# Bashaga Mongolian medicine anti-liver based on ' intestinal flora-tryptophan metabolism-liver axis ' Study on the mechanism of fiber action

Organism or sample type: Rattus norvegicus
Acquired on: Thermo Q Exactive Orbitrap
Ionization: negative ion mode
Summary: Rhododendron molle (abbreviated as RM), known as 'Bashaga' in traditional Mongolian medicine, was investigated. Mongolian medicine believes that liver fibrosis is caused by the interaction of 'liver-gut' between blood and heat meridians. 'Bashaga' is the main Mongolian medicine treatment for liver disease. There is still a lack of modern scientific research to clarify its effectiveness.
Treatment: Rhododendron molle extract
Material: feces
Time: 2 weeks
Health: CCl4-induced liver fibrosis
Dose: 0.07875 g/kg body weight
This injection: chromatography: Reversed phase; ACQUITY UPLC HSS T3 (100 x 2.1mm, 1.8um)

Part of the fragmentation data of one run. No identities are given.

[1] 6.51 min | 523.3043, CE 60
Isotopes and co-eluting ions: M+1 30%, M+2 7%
61.9869  160
78.9577  1000
79.9558  206
96.9586  724
98.8709  121
114.9957  111
211.8354  124

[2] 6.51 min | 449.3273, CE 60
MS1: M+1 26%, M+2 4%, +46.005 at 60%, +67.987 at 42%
82.0639  789
140.8277  786
324.2707  847
408.0071  977
412.6635  1000

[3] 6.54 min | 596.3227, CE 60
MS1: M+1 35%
118.0286  508
132.0442  332
144.0449  360
160.0394  1000
270.0286  265

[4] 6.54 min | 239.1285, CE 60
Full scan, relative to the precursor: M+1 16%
61.9868  168
95.0488  612
101.9234  750
108.9775  110
113.0598  110
119.8761  101
139.0389  1000
140.0420  106
163.8973  105
166.8212  117
185.8293  131

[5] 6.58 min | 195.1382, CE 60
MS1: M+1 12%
61.9869  1000
103.9188  688
160.8410  282

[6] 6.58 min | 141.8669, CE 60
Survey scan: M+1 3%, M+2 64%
51.9681  474
69.0279  569
129.1287  624
141.8670  1000

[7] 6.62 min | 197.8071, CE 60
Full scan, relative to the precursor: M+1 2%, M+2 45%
61.9869  1000
160.8409  59
162.8381  175

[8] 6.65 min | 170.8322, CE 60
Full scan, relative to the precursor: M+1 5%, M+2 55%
58.7983  60
61.9869  1000
91.8072  65
92.3451  157
101.1878  61
124.8900  905
139.9760  60

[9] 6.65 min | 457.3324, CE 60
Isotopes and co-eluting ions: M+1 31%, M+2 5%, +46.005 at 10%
67.8027  179
92.3417  1000
130.3222  207
237.4007  193
258.9409  250
317.5544  198
457.3310  905

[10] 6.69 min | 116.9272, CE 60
99.9244  1000
100.9247  85
116.9271  162

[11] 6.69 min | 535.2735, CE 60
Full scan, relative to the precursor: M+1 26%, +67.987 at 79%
61.9871  104
79.9559  750
95.9507  392
96.9586  1000
105.9871  103
126.0268  93
169.9967  95
209.7517  92
521.3555  112

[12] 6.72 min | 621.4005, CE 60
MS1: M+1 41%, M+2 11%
61.9869  988
93.1157  882
234.2138  923
256.7849  987
257.0386  961
289.1773  942
384.1469  1000

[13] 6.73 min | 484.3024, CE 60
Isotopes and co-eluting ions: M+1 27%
61.9869  1000

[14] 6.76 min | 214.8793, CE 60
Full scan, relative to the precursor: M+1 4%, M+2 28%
61.9869  588
122.8929  1000
123.8933  32
144.0078  91

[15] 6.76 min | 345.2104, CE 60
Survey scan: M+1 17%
56.1381  386
68.3770  523
86.5838  502
92.3427  1000
93.0184  484
94.2153  465
97.9404  447
100.6074  493
272.2209  515
307.5316  491

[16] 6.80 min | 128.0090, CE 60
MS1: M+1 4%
51.3326  147
55.7398  118
65.2634  136
79.4024  149
86.0746  148
92.3425  1000
96.5328  145

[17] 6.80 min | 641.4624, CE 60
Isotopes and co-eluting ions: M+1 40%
69.0556  764
73.0991  752
87.0723  868
295.7738  1000
373.0462  900

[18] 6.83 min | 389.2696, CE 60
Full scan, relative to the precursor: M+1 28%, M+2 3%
57.0330  786
69.0331  779
79.9559  813
133.8403  377
273.1273  407
315.9937  415
389.2754  1000

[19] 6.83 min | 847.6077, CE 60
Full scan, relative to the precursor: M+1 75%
77.9361  761
142.9683  884
212.9897  1000
354.9229  979

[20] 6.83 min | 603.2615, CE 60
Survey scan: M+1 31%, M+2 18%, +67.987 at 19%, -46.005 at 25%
61.9869  300
79.9559  1000
96.9588  361
106.0720  206
163.9791  196
249.8429  234
446.3381  305

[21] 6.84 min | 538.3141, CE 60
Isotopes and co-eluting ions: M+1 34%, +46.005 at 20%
60.0318  72
61.9869  364
78.9575  1000
79.9557  725
81.9516  558
83.0490  124
96.9586  732
97.9465  186
98.9543  169
99.9226  85
390.6647  118
402.9770  119

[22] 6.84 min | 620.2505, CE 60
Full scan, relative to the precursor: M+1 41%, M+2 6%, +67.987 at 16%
61.9868  351
79.9560  1000
83.0488  236
89.9528  153
95.9511  207
118.0971  169
125.8720  203
127.8689  222
295.8559  170
308.7968  165
532.8436  178

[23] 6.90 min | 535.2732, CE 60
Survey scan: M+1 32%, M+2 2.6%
79.9559  1000
80.9637  43
83.0487  224
95.9508  329
96.9586  341
163.0060  116
505.2287  23
535.2720  45

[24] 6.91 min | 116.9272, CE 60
99.9243  1000
100.9245  111
116.9271  137

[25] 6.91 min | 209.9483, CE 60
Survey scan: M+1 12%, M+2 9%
50.7662  27
51.1660  24
55.2769  24
60.8292  27
61.9869  1000
132.3346  30
161.1247  32

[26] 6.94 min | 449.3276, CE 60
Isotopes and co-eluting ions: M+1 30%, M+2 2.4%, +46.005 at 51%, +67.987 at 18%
50.6513  588
58.5257  622
64.5476  615
69.7596  596
74.4657  648
78.1455  639
78.9579  692
92.3411  1000
106.5316  719
125.8952  796
130.4000  756
135.6318  745
410.5288  794

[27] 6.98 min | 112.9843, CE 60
52.1422  512
57.5075  482
59.2215  493
74.4127  592
85.5750  536
92.3440  1000
97.9300  938

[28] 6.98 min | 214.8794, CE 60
61.9869  566
122.8929  1000
144.0081  108

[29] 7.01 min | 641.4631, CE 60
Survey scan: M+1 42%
58.9718  747
59.0034  628
61.9867  1000
76.0231  604
169.2070  870
195.1988  729

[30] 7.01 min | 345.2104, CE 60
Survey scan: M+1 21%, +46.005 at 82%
50.0972  453
53.4274  397
87.7770  455
92.3398  1000
92.3454  920
137.1274  458
166.0238  469

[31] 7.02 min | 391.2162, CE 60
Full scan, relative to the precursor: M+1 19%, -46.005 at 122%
79.9556  70
80.9638  1000
85.9387  48
251.8872  62

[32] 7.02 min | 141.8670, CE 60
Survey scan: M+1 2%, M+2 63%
57.0503  581
70.9487  617
76.1016  562
86.0248  604
141.8668  1000

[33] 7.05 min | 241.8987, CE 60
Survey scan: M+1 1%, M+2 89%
61.9869  191
103.9188  1000

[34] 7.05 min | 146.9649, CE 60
58.9575  41
61.9869  1000
87.9237  51

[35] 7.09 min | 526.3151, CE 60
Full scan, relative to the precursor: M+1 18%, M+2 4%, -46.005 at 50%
61.9867  80
78.9577  1000
84.8674  73
96.9585  421
221.7714  77
289.8444  79
314.9948  72

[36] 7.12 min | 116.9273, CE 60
99.9244  1000
100.9245  89
116.9273  136

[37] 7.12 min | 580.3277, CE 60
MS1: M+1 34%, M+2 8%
61.9868  61
109.8684  38
116.0492  1000
131.0363  250
144.0444  624
146.0604  185
162.0549  46
285.8997  40
517.9589  38

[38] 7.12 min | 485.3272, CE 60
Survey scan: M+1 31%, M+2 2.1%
61.9867  959
65.9929  649
106.1206  703
147.9825  723
184.2010  750
397.1961  819
430.3634  809
485.3264  1000

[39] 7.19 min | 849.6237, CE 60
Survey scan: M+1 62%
69.0330  822
70.9801  170
71.0486  234
83.0488  760
216.9225  181
307.0627  191
343.2623  219
345.2802  247
391.2850  360
395.2948  281
457.3312  1000
497.5783  213
517.4720  213
818.5043  190

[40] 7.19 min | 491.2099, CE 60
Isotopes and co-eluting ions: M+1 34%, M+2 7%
61.9869  118
79.9558  50
99.9244  895
100.9244  47
100.9320  100
103.9187  40
115.9194  302
116.9272  1000
117.9273  55

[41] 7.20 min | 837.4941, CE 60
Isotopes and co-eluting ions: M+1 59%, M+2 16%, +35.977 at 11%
71.0123  94
74.9522  517
87.9238  533
89.9108  97
103.9187  1000
106.9423  172
237.1827  120
237.7943  116
256.9327  117
506.2289  128
602.2244  116
742.8983  138

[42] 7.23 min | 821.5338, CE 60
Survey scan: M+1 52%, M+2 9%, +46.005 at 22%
69.0328  784
385.6602  980
442.1223  782
470.3017  804
540.2993  845
729.4785  1000

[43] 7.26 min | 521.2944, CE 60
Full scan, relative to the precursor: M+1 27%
78.9574  32
79.9559  762
80.9635  23
95.9508  105
96.9587  1000
151.0062  156
491.2464  39
521.2899  64

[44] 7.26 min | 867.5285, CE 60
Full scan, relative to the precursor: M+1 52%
99.9244  958
161.1827  783
216.9900  698
220.8199  734
304.8291  685
309.6823  741
398.8185  718
412.6574  761
521.2955  1000

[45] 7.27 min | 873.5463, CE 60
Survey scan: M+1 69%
76.0337  694
77.0571  843
123.0691  865
164.8251  820
202.1605  753
383.8383  811
399.8835  937
521.3101  896
605.3916  1000
775.9714  909

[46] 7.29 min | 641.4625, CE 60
61.9871  616
92.0522  718
280.8854  740
521.3016  1000
545.0058  909

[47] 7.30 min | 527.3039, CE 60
61.9869  1000
78.9088  117
79.9556  196
95.9508  227
96.9585  661
124.1039  132
318.0845  168
521.2833  168

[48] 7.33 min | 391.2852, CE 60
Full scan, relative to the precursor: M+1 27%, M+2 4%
54.9619  181
69.0330  430
157.8083  188
361.7101  233
391.2832  1000

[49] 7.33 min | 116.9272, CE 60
99.9244  1000
100.9246  107
116.9272  150

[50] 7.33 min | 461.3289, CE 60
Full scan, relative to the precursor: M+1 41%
77.9698  905
99.0848  853
140.1351  1000
183.0230  887
305.8988  983

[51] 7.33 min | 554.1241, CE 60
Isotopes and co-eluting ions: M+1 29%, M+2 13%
51.0496  148
61.9868  1000
78.9569  161
81.0585  164
94.8614  150
96.9585  280
114.0585  152
135.1234  170
139.8879  160
141.0172  159
162.8381  909
208.2001  185
315.0900  184

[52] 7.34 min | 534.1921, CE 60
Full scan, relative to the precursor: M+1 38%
61.9869  1000
117.8668  224
318.7500  209
491.8801  255

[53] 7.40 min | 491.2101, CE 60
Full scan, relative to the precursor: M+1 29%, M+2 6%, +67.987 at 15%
61.9869  1000
74.9520  512
103.9186  579
202.8843  545
364.0735  549
445.2079  615
453.4004  600

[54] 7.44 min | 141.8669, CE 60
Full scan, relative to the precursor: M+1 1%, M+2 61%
52.6871  204
59.9612  277
74.3616  220
90.6030  266
92.3388  401
92.3442  1000
119.6016  250
121.9721  265
125.6065  245

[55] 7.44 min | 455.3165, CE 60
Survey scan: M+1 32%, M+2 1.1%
83.0487  1000
121.0649  175
398.7739  184
416.9443  167
455.3158  704

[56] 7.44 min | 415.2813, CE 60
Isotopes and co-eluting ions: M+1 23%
52.9748  94
72.0438  159
74.0232  486
87.0549  1000
99.0548  830
119.9495  123
306.0911  110
374.6657  139
398.0659  113

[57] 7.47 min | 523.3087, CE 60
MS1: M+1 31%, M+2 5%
50.9643  37
61.9869  47
78.9572  54
79.9559  392
83.0489  45
96.9587  1000
130.1621  45
287.1955  46
393.0802  50
411.4291  55
450.2306  49

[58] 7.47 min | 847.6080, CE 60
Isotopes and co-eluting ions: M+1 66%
61.9867  440
72.2937  315
92.3428  1000
108.5481  373
829.8782  344

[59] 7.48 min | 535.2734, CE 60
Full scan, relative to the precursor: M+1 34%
61.9869  319
79.9558  400
80.9636  86
95.9507  154
96.9586  1000
164.1483  67
239.9154  71
282.9956  77
400.3785  74

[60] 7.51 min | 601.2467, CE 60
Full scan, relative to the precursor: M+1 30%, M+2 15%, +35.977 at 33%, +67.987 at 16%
61.9868  1000
67.0997  149
259.7273  193
424.1173  217
448.2354  220
